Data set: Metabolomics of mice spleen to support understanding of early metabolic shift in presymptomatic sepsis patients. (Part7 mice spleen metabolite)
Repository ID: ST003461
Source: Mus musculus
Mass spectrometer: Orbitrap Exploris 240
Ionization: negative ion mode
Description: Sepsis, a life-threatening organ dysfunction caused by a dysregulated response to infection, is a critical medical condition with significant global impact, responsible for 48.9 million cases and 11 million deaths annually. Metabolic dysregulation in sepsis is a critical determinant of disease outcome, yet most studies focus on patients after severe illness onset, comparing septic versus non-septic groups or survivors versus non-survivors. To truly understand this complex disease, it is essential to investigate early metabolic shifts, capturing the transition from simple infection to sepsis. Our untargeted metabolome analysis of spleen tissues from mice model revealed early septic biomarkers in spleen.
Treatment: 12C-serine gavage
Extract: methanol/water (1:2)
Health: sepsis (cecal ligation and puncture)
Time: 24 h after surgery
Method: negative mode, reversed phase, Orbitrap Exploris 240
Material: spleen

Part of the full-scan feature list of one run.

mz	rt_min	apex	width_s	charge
255.152	6.33	5.9e4	3	-
352.025	6.33	5.4e4	3	-
438.073	6.33	4.7e4	3	-
320.041	6.33	3.9e4	3	-
420.137	6.33	3.8e4	3	-
267.081	6.35	2.4e5	3	-
727.335	6.35	2.3e5	3	2
859.444	6.35	8.8e4	3	-
596.305	6.35	5.7e4	3	-
362.172	6.35	5.1e4	5	-
290.115	6.36	2.4e5	3	-
691.817	6.36	1.5e5	3	2
834.402	6.36	8.3e4	3	2
165.019	6.37	1.9e5	5	1
625.819	6.37	1.4e5	3	2
121.029	6.37	9.1e4	6	-
505.192	6.37	7.4e4	3	-
427.176	6.37	5.2e4	3	-
454.195	6.37	4.1e4	3	-
317.126	6.38	1.9e5	3	-
679.822	6.38	1.5e5	3	2
408.062	6.38	1.4e5	3	-
398.034	6.38	1.3e5	3	-
388.005	6.38	8.1e4	2	-
259.130	6.38	4.8e4	2	-
390.001	6.38	3.7e4	5	-
648.301	6.39	2.6e5	3	2
402.178	6.39	2.5e5	3	1
595.271	6.39	9.9e4	3	-
331.141	6.39	9.7e4	3	-
260.104	6.39	8.7e4	3	-
364.188	6.39	7.6e4	3	-
517.255	6.39	7.1e4	3	-
528.267	6.39	6.9e4	3	-
481.278	6.39	6.4e4	3	-
519.248	6.39	4.1e4	4	-
444.197	6.40	2.5e5	3	-
755.367	6.40	2.2e5	3	2
261.088	6.40	1.5e5	3	-
366.180	6.40	1.1e5	3	-
344.219	6.40	5.7e4	3	-
293.114	6.41	1.6e5	3	-
709.858	6.41	1.4e5	3	2
772.845	6.41	1.1e5	3	2
419.042	6.41	9.1e4	2	-
409.014	6.41	6.7e4	3	-
376.209	6.41	4.4e4	3	-
340.118	6.42	2.7e5	3	-
304.130	6.42	1.6e5	3	-
315.096	6.42	1.5e5	3	-
406.050	6.42	1.1e5	3	-
366.011	6.42	1.0e5	3	-
690.347	6.42	9.8e4	3	-
336.106	6.42	6.5e4	3	-
376.040	6.42	6.4e4	3	-
778.458	6.45	9.8e4	3	-
651.303	6.45	3.9e4	3	-
788.935	6.46	2.1e5	3	2
438.073	6.46	1.7e5	3	-
407.144	6.46	1.5e5	3	-
428.045	6.46	1.2e5	3	-
715.824	6.46	1.1e5	3	2
393.075	6.46	7.9e4	3	-
418.016	6.46	7.2e4	3	-
383.047	6.46	5.7e4	3	-
420.013	6.46	5.1e4	3	-
300.135	6.46	4.5e4	3	-
130.875	6.46	4.3e4	16	-
430.042	6.46	3.7e4	3	-
470.262	6.47	1.9e5	3	-
213.964	6.47	1.4e5	3	-
332.125	6.47	1.1e5	3	-
314.209	6.47	1.0e5	3	-
330.204	6.47	8.3e4	3	-
436.134	6.48	9.1e4	2	-
848.418	6.48	9.0e4	3	2
269.975	6.48	4.5e4	4	-
388.094	6.49	1.4e5	3	-
378.065	6.49	1.1e5	3	-
890.978	6.49	8.3e4	3	2
572.304	6.49	3.8e4	3	-
456.294	6.50	2.6e5	3	-
446.158	6.50	1.6e5	3	-
686.830	6.50	1.1e5	3	-
385.993	6.50	6.9e4	3	-
687.332	6.50	4.1e4	3	-
406.050	6.51	2.2e5	4	1
396.022	6.51	1.8e5	3	-
419.197	6.51	1.4e5	3	-
375.121	6.51	9.6e4	3	-
371.266	6.51	8.8e4	3	-
550.252	6.51	6.4e4	11	1
499.239	6.52	1.8e5	3	1
318.110	6.52	1.4e5	3	-
331.128	6.52	1.4e5	3	-
307.130	6.52	1.1e5	3	-
421.223	6.52	1.0e5	3	-
271.166	6.52	7.7e4	4	-
399.273	6.52	7.7e4	3	-
448.242	6.52	6.4e4	3	-
